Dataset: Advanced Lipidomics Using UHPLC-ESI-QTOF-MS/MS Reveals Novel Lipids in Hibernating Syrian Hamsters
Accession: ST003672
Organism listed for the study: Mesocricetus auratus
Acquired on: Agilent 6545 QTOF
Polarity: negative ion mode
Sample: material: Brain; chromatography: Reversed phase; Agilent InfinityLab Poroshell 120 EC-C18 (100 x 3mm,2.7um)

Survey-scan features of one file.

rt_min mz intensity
9.11 874.579 2.8e4
9.11 793.580 7.2e4
9.13 792.577 1.6e5
9.13 794.582 1.7e4
9.13 875.582 1.3e4
9.16 956.581 8.2e3
9.24 788.544 1.4e4
9.25 395.389 4.4e3
9.28 789.585 4.6e3
9.29 762.564 4.5e3
9.31 726.588 6.0e3
9.32 786.610 2.7e4
9.34 648.535 9.2e3
9.36 625.516 2.0e4
9.36 625.546 8.8e3
9.36 599.500 5.3e3
9.36 677.516 6.3e3
9.36 600.495 5.3e3
9.37 622.543 5.7e5
9.37 676.513 1.6e4
9.38 562.520 2.8e4
9.39 598.496 1.4e4
9.40 819.596 1.1e5
9.40 901.597 1.6e4
9.40 1578.166 4.0e3
9.41 818.593 2.2e5
9.41 900.594 3.5e4
9.41 1579.170 3.9e3
9.45 902.600 4.3e3
9.49 983.600 4.7e3
9.50 982.597 9.1e3
9.63 790.539 5.0e4
9.64 872.541 7.8e3
9.66 880.607 6.1e3
9.68 878.603 3.8e4
9.70 844.606 6.5e3
9.71 904.619 8.2e4
9.75 717.526 8.4e3
9.77 716.523 2.0e4
9.79 605.478 5.2e3
9.96 791.627 4.0e3
10.03 742.538 1.1e4
10.07 743.542 4.6e3
10.09 715.528 2.8e4
10.11 767.542 1.5e4
10.13 766.539 3.3e4
10.13 611.544 4.3e3
10.14 848.541 6.0e3
10.14 610.541 1.1e4
10.16 862.608 1.9e4
10.19 888.625 1.9e5
10.22 970.626 4.6e3
10.23 791.600 3.9e3
10.26 788.625 7.4e3
10.39 940.000 1.1e4
10.53 789.572 5.7e3
10.56 729.543 4.5e3
10.56 880.619 2.3e4
10.62 906.633 9.1e3
10.87 118.924 7.6e3
10.88 774.543 9.1e3
10.88 815.588 6.7e3
10.91 119.036 5.1e3
10.98 893.622 4.6e3
11.03 804.612 6.9e3
11.07 83.025 5.3e3
11.08 865.627 7.6e3
11.09 864.623 1.4e4
11.10 700.528 1.8e4
11.11 890.640 7.0e4
11.17 852.616 4.2e3
11.18 816.617 4.2e3
11.18 884.607 1.2e4
11.18 836.623 8.6e3
11.18 930.597 6.4e3
11.20 770.616 1.4e5
11.20 806.592 4.3e4
11.20 830.636 3.2e4
11.20 912.638 9.3e3
11.20 902.566 4.8e3
11.21 833.611 7.0e4
11.24 859.627 3.3e4
11.24 856.639 2.1e4
11.24 882.646 9.0e3
11.24 910.623 5.5e3
11.24 862.638 4.2e3
11.26 832.608 2.6e4
11.26 127.054 4.3e3
11.26 796.631 8.3e4
11.26 938.654 6.4e3
11.28 726.544 2.6e4
11.29 808.547 5.0e3
11.29 902.639 4.9e3
11.29 876.623 6.2e3
11.30 750.544 1.6e4
11.30 85.008 8.2e3
11.30 724.518 5.0e3
11.30 832.547 4.1e3
11.32 627.534 2.4e5
11.32 650.552 3.2e4
